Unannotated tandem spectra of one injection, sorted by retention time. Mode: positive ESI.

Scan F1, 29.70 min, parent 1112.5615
{1095.9912, 100}
{1094.8688, 38}
{1064.0967, 33}
{529.7805, 18}
{612.7512, 17}
{1048.9556, 16}
{1064.8717, 14}
{518.6569, 13}
{946.0585, 13}
{789.9406, 13}

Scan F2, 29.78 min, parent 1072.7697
{309.2784, 100}
{213.1481, 49}
{199.1325, 15}
{225.1480, 14}
{135.1166, 3}
{103.0389, 3}
{109.1010, 3}
{353.3043, 2}
{99.0441, 2}

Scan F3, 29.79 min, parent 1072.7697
{1023.9536, 100}
{441.5269, 26}
{1022.7354, 17}
{225.2103, 17}
{1009.1205, 15}
{357.3510, 13}
{529.6503, 13}
{992.0710, 12}
{988.0138, 10}
{401.4477, 8}

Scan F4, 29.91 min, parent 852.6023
{199.2338, 100}
{835.8350, 68}
{834.9945, 17}
{199.8751, 10}
{459.4432, 10}
{487.5082, 8}
{228.2270, 6}
{531.6565, 6}
{503.6054, 5}
{818.8501, 5}

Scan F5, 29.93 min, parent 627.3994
{609.7902, 100}
{610.5933, 73}
{569.5595, 60}
{609.0590, 48}
{591.5818, 46}
{551.4978, 43}
{567.5349, 30}
{564.8697, 29}
{505.6699, 21}
{582.6070, 19}

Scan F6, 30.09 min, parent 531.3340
{475.2596, 100}
{309.1606, 14}
{441.2553, 10}
{418.2916, 10}
{419.1960, 5}
{443.2314, 5}
{446.3601, 4}
{419.2933, 4}
{301.9099, 3}
{345.1235, 3}

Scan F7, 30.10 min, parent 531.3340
{475.4164, 100}
{513.4933, 14}
{441.4565, 5}
{514.4907, 5}
{471.1522, 3}
{486.6963, 3}
{419.4520, 3}
{457.5009, 3}
{496.4800, 3}
{401.4127, 2}

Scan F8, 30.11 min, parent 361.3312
{137.0823, 100}
{305.2050, 52}
{119.0581, 41}
{343.4197, 37}
{101.0903, 17}
{287.3514, 14}
{225.2519, 13}
{319.2720, 9}
{89.0974, 9}
{306.2520, 7}

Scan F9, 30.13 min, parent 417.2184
{361.2813, 100}
{363.3140, 14}
{375.3093, 10}
{361.8864, 10}
{319.2654, 8}
{399.4720, 7}
{305.2685, 4}

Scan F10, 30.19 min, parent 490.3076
{472.5160, 100}
{473.4312, 25}
{434.4433, 12}
{471.5565, 10}
{455.3963, 9}
{416.4728, 9}
{427.4206, 7}
{431.7089, 5}
{432.5270, 4}
{430.2857, 3}

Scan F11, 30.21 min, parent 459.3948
{403.4339, 100}
{441.5074, 81}
{442.4543, 52}
{332.3825, 10}
{415.4737, 8}
{375.3736, 8}
{423.5153, 8}
{443.4080, 6}
{424.4020, 5}
{319.7460, 5}

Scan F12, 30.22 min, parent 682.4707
{210.2410, 100}
{670.9466, 19}
{664.6664, 4}
{153.1490, 3}
{637.5544, 3}
{138.0915, 3}
{665.7225, 3}
{399.6503, 2}
{233.1774, 2}
{663.7493, 2}

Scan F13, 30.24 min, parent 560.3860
{543.6450, 100}
{474.4870, 28}
{544.6371, 23}
{542.7513, 21}
{473.4899, 20}
{503.5006, 19}
{501.6755, 18}
{516.6113, 16}
{505.6980, 12}
{525.6899, 10}

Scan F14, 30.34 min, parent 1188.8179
{1172.1573, 100}
{359.3407, 34}
{945.9515, 16}
{271.2513, 15}
{1171.2328, 11}
{557.6642, 9}
{645.6909, 7}
{663.4915, 6}
{733.7751, 6}
{469.5136, 5}

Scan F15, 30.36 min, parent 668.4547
{196.1978, 100}
{195.0753, 12}
{610.5966, 12}
{650.5997, 7}
{651.6581, 5}
{196.9772, 3}

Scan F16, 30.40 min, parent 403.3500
{403.3493, 100}
{385.3370, 98}
{149.0598, 11}
{383.3311, 5}
{251.1741, 4}
{217.1218, 4}
{395.2013, 4}
{236.9718, 3}
{287.7539, 3}
{90.9898, 3}

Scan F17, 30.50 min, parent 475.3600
{419.2250, 100}
{363.1621, 38}
{195.1376, 37}
{362.1591, 29}
{418.2221, 26}
{196.1409, 24}
{306.0965, 6}
{307.0991, 5}
{109.1013, 5}
{361.1558, 5}

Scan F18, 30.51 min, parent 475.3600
{458.5004, 100}
{419.3881, 21}
{418.4159, 14}
{457.7355, 13}
{459.1360, 4}
{456.9760, 3}
{417.4582, 3}

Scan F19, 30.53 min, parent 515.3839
{497.5352, 100}
{498.5353, 31}
{459.4355, 28}
{457.2579, 13}
{455.4730, 10}
{389.3627, 9}
{384.6785, 7}
{441.4917, 7}
{357.4287, 6}
{259.2684, 6}

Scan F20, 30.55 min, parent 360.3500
{115.1032, 100}
{305.3352, 41}
{307.3546, 10}
{315.3921, 6}
{319.1852, 6}
{263.2103, 6}
{324.8968, 4}
{125.0172, 4}
{314.2444, 3}
{133.0890, 3}

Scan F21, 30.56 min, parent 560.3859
{417.2178, 100}
{501.3353, 78}
{109.1009, 71}
{349.3216, 65}
{100.1125, 62}
{123.1161, 61}
{199.1716, 56}
{133.0855, 53}
{95.0859, 52}
{227.1989, 48}

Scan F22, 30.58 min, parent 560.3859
{542.4883, 100}
{543.5839, 84}
{502.7966, 29}
{501.6559, 22}
{473.5304, 21}
{515.6021, 16}
{497.4787, 16}
{500.6699, 16}
{524.7029, 10}
{514.5522, 10}

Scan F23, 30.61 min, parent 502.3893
{457.5261, 100}
{485.5775, 74}
{484.5865, 32}
{483.6862, 19}
{331.3492, 13}
{442.2764, 11}
{446.4197, 11}
{445.4565, 8}
{466.4758, 6}
{443.5435, 6}

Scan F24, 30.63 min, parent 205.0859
{187.2026, 100}
{146.9730, 44}
{145.1895, 30}
{164.1949, 14}
{123.1239, 9}
{194.9044, 9}
{111.1496, 4}
{134.1246, 4}

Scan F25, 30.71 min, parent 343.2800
{325.3282, 100}
{101.0234, 87}
{283.3185, 35}
{127.9764, 21}
{110.0804, 20}
{107.9513, 17}

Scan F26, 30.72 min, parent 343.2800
{231.2257, 100}
{119.0523, 48}
{101.0952, 18}
{125.1667, 15}
{139.1703, 13}
{153.1487, 12}
{240.2606, 9}
{167.2119, 8}
{326.2130, 8}
{93.1134, 7}

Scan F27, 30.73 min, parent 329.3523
{273.2339, 100}
{253.1727, 42}
{217.2368, 37}
{135.1657, 10}
{312.3641, 10}
{274.1617, 9}
{245.2964, 8}
{251.0880, 7}
{247.2290, 5}
{259.2169, 5}

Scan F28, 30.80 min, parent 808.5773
{227.2566, 100}
{199.1832, 59}
{791.7986, 54}
{227.9583, 12}
{749.7378, 11}
{199.8374, 10}
{790.8630, 7}
{459.5079, 5}
{487.4893, 5}
{531.5393, 2}

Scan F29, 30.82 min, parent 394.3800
{377.4629, 100}
{151.1445, 15}
{334.3472, 15}
{149.1832, 7}
{385.8196, 7}
{347.9652, 6}
{359.3685, 5}
{378.1966, 5}
{156.1603, 4}
{123.1451, 4}

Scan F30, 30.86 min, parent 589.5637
{571.6263, 100}
{306.3335, 77}
{311.3885, 49}
{572.6291, 33}
{544.6338, 24}
{529.3118, 23}
{543.5837, 17}
{501.4822, 17}
{531.5184, 16}
{477.6820, 16}

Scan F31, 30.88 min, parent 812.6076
{227.2501, 100}
{199.2197, 76}
{795.7800, 16}
{725.7545, 9}
{227.8505, 9}
{627.8389, 8}
{605.7246, 7}
{359.3535, 6}
{208.0601, 6}
{794.6573, 4}

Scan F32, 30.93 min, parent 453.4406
{435.4935, 100}
{436.4883, 30}
{233.2558, 16}
{395.4584, 14}
{191.2319, 12}
{407.4953, 10}
{369.3499, 8}
{327.3897, 6}
{295.2995, 6}
{394.3858, 5}

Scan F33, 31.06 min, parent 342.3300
{300.3256, 100}
{324.3257, 47}
{282.3151, 37}
{182.1904, 5}
{111.1159, 5}
{109.1008, 3}
{97.1011, 3}
{91.1225, 2}
{181.9016, 2}
{129.9590, 2}

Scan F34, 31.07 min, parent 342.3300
{285.2786, 100}
{123.9611, 86}
{256.0069, 75}
{299.1924, 66}
{179.8579, 65}
{269.2977, 65}
{326.1796, 64}
{224.9262, 58}
{273.2559, 51}
{313.3678, 43}

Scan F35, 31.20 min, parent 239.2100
{221.2533, 100}
{222.2421, 35}
{124.1435, 16}
{167.2110, 15}
{196.2025, 15}
{139.1701, 13}
{166.1800, 13}
{138.1557, 10}
{164.1819, 10}
{125.1631, 5}

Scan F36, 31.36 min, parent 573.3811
{555.6827, 100}
{461.5038, 60}
{554.8265, 23}
{537.6270, 20}
{202.2050, 19}
{517.4894, 18}
{556.6086, 17}
{515.6125, 17}
{474.5798, 16}
{529.5378, 15}

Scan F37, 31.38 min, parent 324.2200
{306.3585, 100}
{279.2106, 62}
{305.3679, 36}
{264.3122, 31}
{307.3049, 19}
{265.2927, 11}
{165.2112, 9}
{137.1675, 5}
{250.2458, 5}
{139.1776, 5}

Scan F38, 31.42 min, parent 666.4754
{138.1481, 100}
{648.5905, 56}
{610.6282, 43}
{649.5744, 30}
{606.6033, 20}
{603.6773, 20}
{609.6553, 19}
{608.6183, 19}
{551.7566, 13}
{581.6934, 13}

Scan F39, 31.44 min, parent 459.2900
{403.2314, 100}
{402.2269, 29}
{441.2543, 9}
{347.1435, 4}
{347.1631, 4}
{346.1676, 2}
{440.3524, 2}
{401.2256, 2}

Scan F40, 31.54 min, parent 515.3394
{459.2649, 100}
{441.2552, 35}
{403.2027, 25}
{193.7670, 4}
{334.3213, 3}
{175.1214, 3}
{114.1404, 3}

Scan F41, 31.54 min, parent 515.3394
{459.4333, 100}
{441.4309, 19}
{497.4801, 15}
{498.5513, 5}
{460.2068, 3}

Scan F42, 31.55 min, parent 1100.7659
{227.2285, 100}
{1083.9191, 46}
{227.8381, 10}
{359.4233, 10}
{857.8585, 8}
{271.2969, 8}
{487.4127, 4}
{531.5264, 3}
{619.6190, 3}
{575.5824, 3}

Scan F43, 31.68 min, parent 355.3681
{103.1387, 100}
{176.1743, 88}
{175.2086, 72}
{299.3503, 55}
{267.1424, 31}
{215.2469, 19}
{201.2212, 16}
{346.9796, 15}
{169.2034, 14}
{314.3758, 13}

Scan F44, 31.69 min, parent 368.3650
{332.4081, 100}
{327.2728, 37}
{298.1232, 19}
{335.9879, 17}
{139.1143, 16}
{307.7691, 16}
{325.9496, 15}
{221.2557, 15}
{268.7657, 10}

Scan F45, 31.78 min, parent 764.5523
{227.2369, 100}
{747.7048, 94}
{199.2545, 75}
{746.5994, 14}
{227.8391, 9}
{579.7062, 6}
{623.8173, 5}
{487.5035, 3}
{459.4712, 3}
{705.7780, 2}

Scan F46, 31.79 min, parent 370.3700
{353.3419, 100}
{329.0774, 65}
{294.7026, 22}
{328.0558, 16}
{309.6980, 14}
{325.3820, 13}
{195.1344, 13}
{128.1154, 10}
{142.1508, 8}
{334.3979, 8}

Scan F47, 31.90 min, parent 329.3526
{311.3118, 100}
{312.3859, 95}
{253.1439, 21}
{251.1052, 18}
{203.1837, 17}
{175.2092, 11}
{298.3647, 10}
{283.3222, 9}
{269.3102, 9}
{285.3139, 9}

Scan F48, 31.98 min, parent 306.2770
{165.9894, 100}
{194.1366, 88}
{168.1636, 79}
{247.2223, 75}
{265.2697, 61}
{181.1281, 58}
{147.8127, 53}
{274.9381, 38}
{170.1923, 37}
{245.1472, 37}

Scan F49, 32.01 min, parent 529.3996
{511.5577, 100}
{473.4174, 98}
{512.4611, 53}
{471.4579, 36}
{510.6519, 34}
{520.4137, 19}
{469.6994, 16}
{484.5341, 15}
{483.6824, 14}
{497.5854, 14}

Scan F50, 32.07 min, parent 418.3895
{131.0697, 100}
{113.0814, 19}
{401.4419, 18}
{382.4222, 4}
{127.0137, 4}
{109.0689, 4}
{383.4198, 3}
{360.3810, 3}
{333.3489, 2}
{374.6508, 2}

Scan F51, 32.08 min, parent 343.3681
{95.0856, 100}
{325.3283, 73}
{287.2846, 53}
{249.0050, 37}
{134.1043, 35}
{248.8283, 32}
{119.9765, 32}
{214.8487, 30}

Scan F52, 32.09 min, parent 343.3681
{325.3545, 100}
{326.2914, 47}
{283.3203, 11}
{243.2840, 11}
{135.1491, 7}
{203.1504, 7}
{83.0557, 6}
{259.1894, 6}
{208.1486, 5}
{268.2676, 5}

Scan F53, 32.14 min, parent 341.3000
{137.1730, 100}
{151.1894, 50}
{125.1049, 44}
{324.2884, 16}
{286.7356, 14}
{103.0500, 14}
{268.0570, 13}
{113.0549, 13}
{201.2068, 11}
{314.1752, 9}

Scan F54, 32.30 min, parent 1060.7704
{227.2588, 100}
{1044.0615, 17}
{359.3674, 11}
{228.2266, 7}
{1043.3046, 7}
{271.2507, 6}
{817.9279, 2}
{403.4319, 2}

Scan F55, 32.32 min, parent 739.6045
{721.7688, 100}
{641.7384, 39}
{399.6675, 31}
{681.6636, 30}
{722.6671, 22}
{665.7649, 19}
{679.5686, 19}
{731.2875, 18}
{598.7892, 17}
{680.6973, 15}

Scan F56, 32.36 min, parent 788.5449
{603.7036, 100}
{770.7151, 30}
{184.0834, 18}
{754.7998, 8}
{674.6993, 4}
{771.8021, 3}
{752.7493, 3}
{460.3933, 3}

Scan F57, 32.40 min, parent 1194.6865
{1177.2329, 100}
{1000.7035, 58}
{1026.9825, 50}
{1114.8594, 50}
{1134.7560, 46}
{922.6317, 44}
{834.5354, 37}
{963.0970, 34}
{720.4463, 27}
{1124.4742, 27}

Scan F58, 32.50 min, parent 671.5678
{595.6476, 100}
{286.3098, 94}
{444.4753, 93}
{653.6251, 14}
{573.7477, 13}
{654.4672, 11}
{613.7947, 7}
{662.8616, 7}
{613.0821, 5}
{228.2718, 5}

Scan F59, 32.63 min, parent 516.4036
{471.4500, 100}
{498.4874, 60}
{499.5022, 33}
{460.4394, 30}
{453.3279, 14}
{456.4030, 12}
{435.4294, 7}
{458.4412, 7}
{459.5508, 7}
{345.3744, 7}

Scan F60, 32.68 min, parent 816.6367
{133.0858, 100}
{184.0731, 58}
{177.1118, 23}
{117.0910, 15}
{97.1012, 8}
{227.2001, 8}
{171.1379, 7}
{199.1687, 7}
{131.0700, 7}
{185.0765, 4}

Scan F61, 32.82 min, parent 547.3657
{233.1502, 100}
{221.1513, 89}
{109.1010, 88}
{140.1440, 73}
{234.1543, 67}
{123.1170, 58}
{133.0854, 52}
{137.1321, 42}
{151.0721, 39}
{141.1461, 37}

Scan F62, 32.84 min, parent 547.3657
{529.6315, 100}
{515.6975, 52}
{530.5823, 48}
{528.6682, 21}
{489.5246, 17}
{490.7042, 15}
{501.7377, 14}
{511.7323, 12}
{434.6742, 9}
{491.5904, 9}

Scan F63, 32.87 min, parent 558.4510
{541.5234, 100}
{540.5473, 71}
{495.5732, 37}
{500.4160, 19}
{523.5372, 18}
{497.6060, 15}
{513.5785, 14}
{539.8556, 13}
{515.6171, 12}
{477.5088, 10}

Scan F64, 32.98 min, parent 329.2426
{311.3650, 100}
{253.1319, 44}
{251.2822, 21}
{175.2269, 10}
{254.0105, 7}
{244.7359, 6}
{259.3159, 4}
{177.8020, 4}
{163.1722, 4}
{216.0044, 4}

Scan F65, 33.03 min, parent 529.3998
{473.5232, 100}
{511.6684, 48}
{512.5381, 21}
{510.8041, 17}
{484.6879, 13}
{483.8662, 10}
{466.7043, 8}
{469.5154, 8}
{521.5537, 6}
{417.5105, 6}

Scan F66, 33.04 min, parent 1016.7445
{227.2535, 100}
{999.9298, 17}
{359.3194, 9}
{271.3011, 8}
{228.1249, 6}
{998.8947, 2}
{403.3755, 2}

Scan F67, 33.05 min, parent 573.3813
{555.5543, 100}
{554.6200, 44}
{515.6105, 28}
{556.6082, 25}
{457.4300, 20}
{509.5421, 13}
{516.5205, 11}
{537.5822, 11}
{528.6366, 10}
{513.7268, 10}

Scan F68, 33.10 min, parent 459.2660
{403.2032, 100}
{347.1406, 39}
{175.0284, 28}
{366.4093, 11}
{459.2658, 10}
{173.0329, 8}
{291.0780, 5}
{134.0021, 5}
{137.0456, 4}
{212.2369, 4}

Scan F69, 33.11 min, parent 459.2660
{403.3877, 100}
{404.4649, 3}
{175.1332, 3}
{401.4334, 2}

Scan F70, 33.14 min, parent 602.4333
{515.4943, 100}
{584.5833, 45}
{585.5120, 30}
{544.4936, 12}
{583.7739, 11}
{557.5683, 9}
{539.5361, 7}
{546.5106, 7}
{504.5901, 6}
{567.6129, 6}

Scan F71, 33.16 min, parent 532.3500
{476.5593, 100}
{515.6566, 78}
{487.4985, 37}
{513.7801, 31}
{361.4359, 23}
{473.5687, 23}
{451.2099, 19}
{496.8691, 18}
{391.3257, 17}
{406.4216, 17}

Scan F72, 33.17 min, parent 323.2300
{111.1137, 100}
{153.1920, 54}
{304.3462, 50}
{151.1373, 45}
{321.6960, 44}
{263.2652, 38}
{266.3312, 37}
{220.0240, 35}
{95.1185, 34}
{281.3250, 33}

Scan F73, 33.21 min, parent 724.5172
{210.2558, 100}
{625.7355, 20}
{706.6787, 13}
{626.7284, 12}
{599.7800, 6}
{707.5781, 6}
{681.7455, 5}
{211.0066, 4}
{600.7186, 3}
{255.3044, 3}

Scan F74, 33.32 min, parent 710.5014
{196.2226, 100}
{195.1024, 18}
{692.6342, 13}
{569.6711, 12}
{693.6898, 6}
{665.7689, 6}
{674.9756, 5}
{650.6785, 5}
{652.6572, 5}
{197.1136, 5}

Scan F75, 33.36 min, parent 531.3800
{475.4678, 100}
{474.5459, 22}
{513.6067, 18}
{419.4328, 6}
{473.3898, 5}
{471.5365, 4}
{514.5542, 4}
{499.8358, 2}
{476.5244, 2}
{468.5164, 2}

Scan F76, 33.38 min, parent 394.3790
{377.4263, 100}
{358.6638, 18}
{349.3664, 17}
{337.3525, 14}
{366.3741, 9}
{139.1165, 9}
{322.2961, 9}
{165.1990, 9}
{378.1334, 9}
{268.2935, 9}

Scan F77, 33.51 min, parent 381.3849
{345.4006, 100}
{364.4424, 54}
{339.3044, 33}
{281.1546, 23}
{209.2209, 22}
{113.0804, 20}
{165.1558, 19}
{337.3832, 18}
{139.1673, 15}
{265.3189, 15}

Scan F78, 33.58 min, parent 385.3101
{217.2532, 100}
{189.1647, 8}
{366.6680, 6}
{339.4110, 3}
{241.2541, 3}

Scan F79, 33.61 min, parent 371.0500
{353.4175, 100}
{329.1324, 52}
{195.1340, 18}
{311.3403, 15}
{355.3245, 10}
{295.1172, 8}
{109.1033, 6}
{354.3206, 5}
{203.1720, 5}
{268.8169, 5}

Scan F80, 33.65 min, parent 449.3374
{389.4278, 100}
{393.4748, 36}
{247.2930, 25}
{364.4078, 18}
{433.3009, 17}
{165.1912, 16}
{351.3898, 16}
{347.4236, 14}
{325.3372, 12}
{285.3340, 12}

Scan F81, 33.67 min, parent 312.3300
{294.3325, 100}
{252.2784, 25}
{137.1634, 15}
{227.2325, 13}
{240.9117, 12}
{257.1521, 11}
{126.1414, 8}
{282.3223, 6}
{234.1591, 5}
{255.3229, 5}

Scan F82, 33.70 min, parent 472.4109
{346.3865, 100}
{345.3647, 54}
{454.4586, 16}
{455.4910, 14}
{409.4307, 4}
{416.4953, 3}
{414.4616, 3}

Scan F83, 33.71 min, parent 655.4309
{637.7460, 100}
{638.7895, 81}
{226.2283, 48}
{597.6931, 41}
{595.5145, 22}
{599.4908, 22}
{646.9395, 20}
{610.6956, 19}
{427.5189, 17}
{636.7106, 16}

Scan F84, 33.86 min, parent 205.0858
{146.9440, 100}
{189.1312, 21}
{81.0402, 15}
{165.1608, 10}
{160.9215, 9}
{177.9887, 8}

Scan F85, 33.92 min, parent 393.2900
{281.2909, 100}
{280.2957, 88}
{149.0699, 72}
{150.0561, 63}
{151.0606, 45}
{376.4212, 26}
{114.1255, 26}
{279.3460, 19}
{262.2400, 18}
{263.3269, 18}

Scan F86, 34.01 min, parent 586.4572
{568.5512, 100}
{569.5715, 77}
{530.4926, 33}
{523.5890, 20}
{541.4529, 18}
{528.3749, 18}
{543.3884, 18}
{526.1855, 16}
{499.6659, 13}
{474.1161, 11}

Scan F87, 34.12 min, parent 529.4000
{300.9094, 100}
{473.2816, 52}
{355.9272, 47}
{488.8882, 31}
{417.2196, 30}
{318.9190, 29}
{463.8772, 21}
{361.9404, 17}
{343.9293, 12}
{483.3007, 11}

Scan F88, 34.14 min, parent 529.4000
{512.5266, 100}
{473.3992, 70}
{511.5207, 68}
{292.3126, 20}
{469.4922, 10}
{520.8794, 9}
{497.5211, 8}
{455.3280, 8}
{466.5228, 8}
{403.4275, 8}

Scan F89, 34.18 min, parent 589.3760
{571.6929, 100}
{529.4860, 56}
{530.5248, 37}
{526.7120, 30}
{531.5959, 29}
{544.6553, 22}
{515.6592, 20}
{543.7269, 19}
{477.6728, 18}
{533.5120, 13}

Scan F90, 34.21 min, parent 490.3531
{473.5068, 100}
{472.8419, 37}
{273.2143, 29}
{455.4826, 18}
{329.2788, 9}
{471.7446, 8}
{391.3902, 7}
{151.1643, 5}
{431.4850, 3}
{454.3873, 3}

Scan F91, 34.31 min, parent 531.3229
{475.4557, 100}
{419.4001, 8}
{513.5912, 3}

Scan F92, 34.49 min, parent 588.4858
{570.7154, 100}
{543.6816, 74}
{571.6027, 63}
{530.5372, 46}
{528.8306, 35}
{527.9598, 30}
{580.4965, 30}
{476.6652, 19}
{553.6450, 18}
{503.5464, 18}

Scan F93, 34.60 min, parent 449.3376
{431.4807, 100}
{432.4244, 10}
{393.4532, 8}
{391.4804, 7}
{433.3613, 7}
{376.4563, 5}
{323.3779, 4}
{404.7419, 4}
{109.1382, 4}
{125.1235, 4}

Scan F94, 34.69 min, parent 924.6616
{227.2575, 100}
{907.8799, 18}
{227.9314, 14}
{487.4601, 5}
{531.5302, 4}
{906.9130, 2}

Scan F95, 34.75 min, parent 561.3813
{543.6532, 100}
{516.4799, 51}
{503.4322, 43}
{501.6075, 35}
{542.6257, 26}
{544.6356, 23}
{515.4505, 21}
{517.5134, 16}
{505.6981, 14}
{529.6313, 12}

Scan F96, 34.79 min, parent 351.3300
{239.3000, 100}
{281.3380, 92}
{183.2312, 91}
{225.2608, 86}
{197.2242, 81}
{211.2335, 70}
{179.2324, 67}
{123.0906, 66}
{165.1864, 66}
{193.2461, 61}

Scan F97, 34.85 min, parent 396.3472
{142.0811, 100}
{114.1100, 10}

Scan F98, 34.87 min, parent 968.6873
{227.2002, 100}
{283.2630, 12}
{171.1377, 11}

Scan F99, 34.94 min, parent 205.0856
{187.1808, 100}
{147.0923, 52}
{162.1757, 14}
{174.7856, 11}
{121.1516, 6}
{76.8804, 4}
{151.0719, 3}
{182.8666, 3}
{178.1680, 3}
{143.1546, 2}

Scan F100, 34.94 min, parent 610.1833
{355.0695, 100}
{285.0093, 30}
{221.0839, 26}
{299.0614, 22}
{239.0945, 16}
{149.0447, 15}
{281.0511, 11}
{400.9843, 10}
{415.0358, 9}
{418.9947, 9}

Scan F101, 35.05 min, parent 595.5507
{286.3437, 100}
{519.6982, 31}
{577.7530, 25}
{521.5438, 9}
{578.6390, 8}
{553.6168, 8}
{537.5592, 6}
{577.0167, 5}
{287.2735, 4}
{539.6194, 4}

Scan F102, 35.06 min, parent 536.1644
{299.0616, 100}
{281.0509, 53}
{149.0447, 46}
{415.0360, 44}
{344.9761, 20}
{167.0554, 17}
{359.0286, 17}
{223.0634, 10}
{221.0840, 8}
{341.0176, 6}

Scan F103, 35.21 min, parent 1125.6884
{963.9576, 100}
{638.9881, 89}
{786.1912, 60}
{1047.5355, 56}
{1013.0887, 51}
{965.8734, 45}
{893.1735, 45}
{1083.2953, 44}
{1108.2103, 37}
{673.9619, 37}

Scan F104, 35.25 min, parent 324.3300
{279.2982, 100}
{111.1393, 78}
{170.2148, 44}
{290.0897, 43}
{239.2952, 31}
{120.9284, 25}
{142.0647, 23}
{165.1098, 23}
{283.1971, 18}
{308.8943, 14}

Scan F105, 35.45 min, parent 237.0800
{195.0360, 100}
{116.9681, 52}
{237.0832, 13}
{134.9786, 8}

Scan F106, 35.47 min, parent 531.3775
{475.4378, 100}
{419.4047, 6}
{474.7198, 6}
{473.7104, 5}
{514.3865, 5}
{512.7093, 3}
{476.3369, 3}
{515.2800, 3}
{372.2235, 2}
{522.6136, 2}

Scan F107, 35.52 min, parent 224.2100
{124.1646, 100}
{138.1359, 84}
{167.2084, 49}
{153.1748, 13}
{138.9761, 12}
{207.1795, 9}
{154.0626, 4}

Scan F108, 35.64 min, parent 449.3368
{431.4934, 100}
{413.4785, 14}
{432.4302, 7}
{335.3986, 6}
{417.4755, 6}
{165.2094, 5}
{393.3965, 5}
{390.8586, 5}
{363.7305, 4}
{265.2473, 3}

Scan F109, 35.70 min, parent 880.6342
{227.2196, 100}
{863.8872, 19}
{227.8435, 11}
{863.2368, 6}
{487.5171, 5}
{531.5067, 2}

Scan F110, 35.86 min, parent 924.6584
{227.2003, 100}
{171.1378, 16}
{283.2629, 16}
{111.0441, 3}

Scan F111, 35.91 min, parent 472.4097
{455.4464, 100}
{427.3289, 42}
{248.2407, 20}
{416.3673, 16}
{412.3711, 14}
{453.9163, 14}
{409.4864, 13}
{387.4066, 11}
{463.7417, 10}
{346.4246, 9}

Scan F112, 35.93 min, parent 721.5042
{184.0961, 100}
{703.7001, 63}
{623.7981, 39}
{663.7289, 35}
{702.8982, 31}
{577.7881, 24}
{704.7297, 24}
{661.6431, 20}
{606.8350, 18}
{597.6985, 18}

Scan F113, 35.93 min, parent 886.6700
{227.2005, 100}
{228.2039, 65}
{229.2066, 15}

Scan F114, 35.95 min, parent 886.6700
{227.2329, 100}
{228.2349, 69}
{229.2286, 15}
{869.8976, 14}
{799.8159, 11}
{868.9658, 9}
{626.8202, 8}
{271.2897, 7}
{701.9387, 6}
{795.6992, 5}

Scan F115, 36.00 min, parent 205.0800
{148.1121, 100}
{162.1283, 53}
{135.1165, 53}
{177.0902, 46}
{106.9086, 44}
{188.1630, 40}
{188.1417, 38}
{107.0855, 36}
{122.8823, 32}
{187.1141, 32}

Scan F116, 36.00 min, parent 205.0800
{149.1673, 100}
{187.2285, 75}
{163.0571, 59}
{164.0893, 18}
{134.1658, 16}
{147.9828, 14}
{108.1294, 8}
{131.1147, 7}
{159.1457, 5}
{123.1279, 5}

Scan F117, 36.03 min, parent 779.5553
{761.4827, 100}
{721.7314, 54}
{681.8645, 36}
{703.8535, 35}
{720.7595, 31}
{694.3777, 27}
{618.4058, 21}
{576.8208, 20}
{719.9332, 19}
{762.2227, 19}

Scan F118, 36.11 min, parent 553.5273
{296.3306, 100}
{534.5970, 33}
{297.3351, 20}
{441.2076, 19}
{535.6038, 14}
{169.0471, 9}
{300.3277, 8}
{109.1012, 7}
{106.9080, 6}
{96.9283, 5}

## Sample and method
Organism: Homo sapiens
MS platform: LTQ Orbitrap Velos
Study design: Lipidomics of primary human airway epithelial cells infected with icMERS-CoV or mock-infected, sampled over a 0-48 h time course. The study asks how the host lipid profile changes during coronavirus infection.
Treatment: icMERS-CoV infection
Material: primary human airway epithelial cells
Method: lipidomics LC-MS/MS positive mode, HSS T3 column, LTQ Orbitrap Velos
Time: 12 h
Project: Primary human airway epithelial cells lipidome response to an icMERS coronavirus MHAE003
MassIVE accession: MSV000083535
